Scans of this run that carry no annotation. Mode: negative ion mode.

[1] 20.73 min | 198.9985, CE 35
58.9924; 0.22 / 60.9916; 0.12 / 68.9942; 0.26 / 78.9575; 0.03 / 128.9953; 1.00 / 146.9861; 0.14 / 154.9585; 0.06

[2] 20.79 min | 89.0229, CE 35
59.0123; 0.02 / 59.9817; 0.01 / 71.0124; 0.03 / 72.9916; 0.01 / 73.0100; 0.04 / 74.9892; 0.01 / 89.0228; 1.00

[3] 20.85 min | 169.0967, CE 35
71.0124; 0.08 / 107.0868; 0.07 / 125.0957; 0.14 / 142.1225; 0.15 / 152.1077; 0.09 / 169.0966; 1.00

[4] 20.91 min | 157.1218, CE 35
56.9942; 0.04 / 60.9915; 0.05 / 74.0231; 0.02 / 95.9326; 0.02 / 97.0639; 0.02 / 113.0590; 0.05 / 157.1219; 1.00

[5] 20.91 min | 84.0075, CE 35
59.2528; 1.00 / 80.7337; 0.84 / 82.4855; 0.87

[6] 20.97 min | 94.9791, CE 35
76.9684; 1.00 / 94.9791; 0.63

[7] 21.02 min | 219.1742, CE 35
94.9912; 0.01 / 219.1743; 1.00

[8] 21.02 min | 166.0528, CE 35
56.9942; 0.02 / 60.9916; 0.05 / 68.9942; 0.13 / 79.9557; 0.33 / 80.9636; 0.03 / 122.0315; 0.01 / 122.9659; 0.16 / 140.9764; 0.08 / 166.0527; 1.00

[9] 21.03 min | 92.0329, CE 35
73.0098; 0.07 / 75.9887; 0.07 / 89.9805; 0.06 / 92.0329; 1.00

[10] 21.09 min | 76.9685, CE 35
58.9705; 0.02 / 59.9835; 0.02 / 65.2662; 0.01 / 68.8402; 0.01 / 71.3964; 0.01 / 76.9684; 1.00

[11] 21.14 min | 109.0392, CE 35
60.8636; 0.48 / 65.9726; 0.52 / 69.0278; 0.46 / 76.2421; 0.54 / 91.2429; 1.00

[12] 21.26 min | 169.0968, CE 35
91.9985; 0.07 / 125.0957; 0.11 / 138.9110; 0.07 / 142.1224; 0.15 / 169.0974; 1.00

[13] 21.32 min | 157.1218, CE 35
60.9915; 0.05 / 64.0408; 0.02 / 65.9271; 0.02 / 65.9331; 0.03 / 72.9916; 0.02 / 74.0232; 0.04 / 113.0591; 0.07 / 131.0471; 0.03 / 134.9724; 0.03 / 157.1219; 1.00

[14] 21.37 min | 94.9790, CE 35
76.9684; 1.00 / 94.9790; 0.65

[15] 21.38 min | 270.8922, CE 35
74.9556; 0.04 / 102.8969; 0.04 / 130.0221; 0.04 / 166.0523; 0.08 / 214.9260; 0.11 / 252.8795; 0.24 / 270.8914; 1.00

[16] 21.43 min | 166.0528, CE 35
56.9941; 0.01 / 60.9916; 0.03 / 68.9942; 0.14 / 79.9557; 0.34 / 80.9636; 0.03 / 122.9658; 0.12 / 140.9765; 0.06 / 166.0527; 1.00

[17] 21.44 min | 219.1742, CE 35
94.9915; 0.01 / 219.1742; 1.00

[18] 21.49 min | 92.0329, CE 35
53.5769; 0.05 / 58.2258; 0.05 / 59.3355; 0.05 / 61.8239; 0.04 / 64.6083; 0.06 / 67.1143; 0.06 / 73.0096; 0.05 / 73.8331; 0.05 / 75.2901; 0.06 / 75.9886; 0.12 / 92.0329; 1.00

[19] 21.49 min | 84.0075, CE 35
56.9757; 0.85 / 74.0006; 1.00 / 74.4078; 0.99

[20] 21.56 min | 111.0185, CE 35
56.5045; 0.31 / 65.8857; 0.29 / 111.0182; 1.00

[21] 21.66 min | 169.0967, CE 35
56.8898; 0.05 / 71.0122; 0.09 / 125.0956; 0.13 / 136.0500; 0.05 / 142.1218; 0.10 / 143.9617; 0.05 / 153.0903; 0.07 / 169.0968; 1.00

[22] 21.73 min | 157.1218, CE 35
74.0784; 0.02 / 77.9862; 0.02 / 78.9576; 0.04 / 113.0592; 0.05 / 141.0456; 0.03 / 157.1219; 1.00

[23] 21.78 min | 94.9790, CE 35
76.9684; 1.00 / 94.9791; 0.65

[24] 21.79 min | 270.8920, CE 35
172.0001; 0.03 / 178.9034; 0.03 / 214.9239; 0.08 / 252.8798; 0.22 / 268.7340; 0.03 / 270.8913; 1.00

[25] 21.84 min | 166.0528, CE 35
56.9944; 0.01 / 60.9916; 0.01 / 68.9942; 0.10 / 79.9557; 0.37 / 80.9636; 0.03 / 122.0313; 0.01 / 122.9658; 0.06 / 140.9763; 0.03 / 166.0527; 1.00

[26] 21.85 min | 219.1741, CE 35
94.9914; 0.01 / 219.1742; 1.00

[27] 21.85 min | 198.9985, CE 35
58.9924; 0.23 / 60.9916; 0.17 / 68.9942; 0.30 / 78.9574; 0.05 / 128.9953; 1.00 / 146.9859; 0.13 / 154.9148; 0.02 / 154.9586; 0.16

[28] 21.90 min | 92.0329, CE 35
57.4132; 0.04 / 65.0130; 0.07 / 67.8580; 0.05 / 72.7321; 0.05 / 73.0100; 0.07 / 78.5656; 0.05 / 80.7683; 0.05 / 92.0329; 1.00

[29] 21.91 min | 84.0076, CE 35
61.0081; 0.91 / 66.7995; 0.94 / 69.4850; 1.00 / 76.8816; 1.00

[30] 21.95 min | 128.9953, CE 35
58.9924; 0.88 / 68.9942; 0.86 / 85.0278; 0.10 / 128.9953; 1.00

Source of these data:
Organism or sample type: Mus musculus
Mass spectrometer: Thermo Q Exactive Orbitrap
Preparation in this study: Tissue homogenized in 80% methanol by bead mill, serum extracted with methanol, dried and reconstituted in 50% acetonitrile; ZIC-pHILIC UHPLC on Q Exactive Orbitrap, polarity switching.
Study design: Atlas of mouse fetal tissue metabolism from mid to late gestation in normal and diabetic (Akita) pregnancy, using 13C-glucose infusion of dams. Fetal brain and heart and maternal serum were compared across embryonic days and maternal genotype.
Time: embryonic day 15
Treatment: 13C-glucose infusion of dam for 3 hours
Genotype: wild type dam
Material: maternal serum
Health: normal pregnancy (euglycemic)
Dataset: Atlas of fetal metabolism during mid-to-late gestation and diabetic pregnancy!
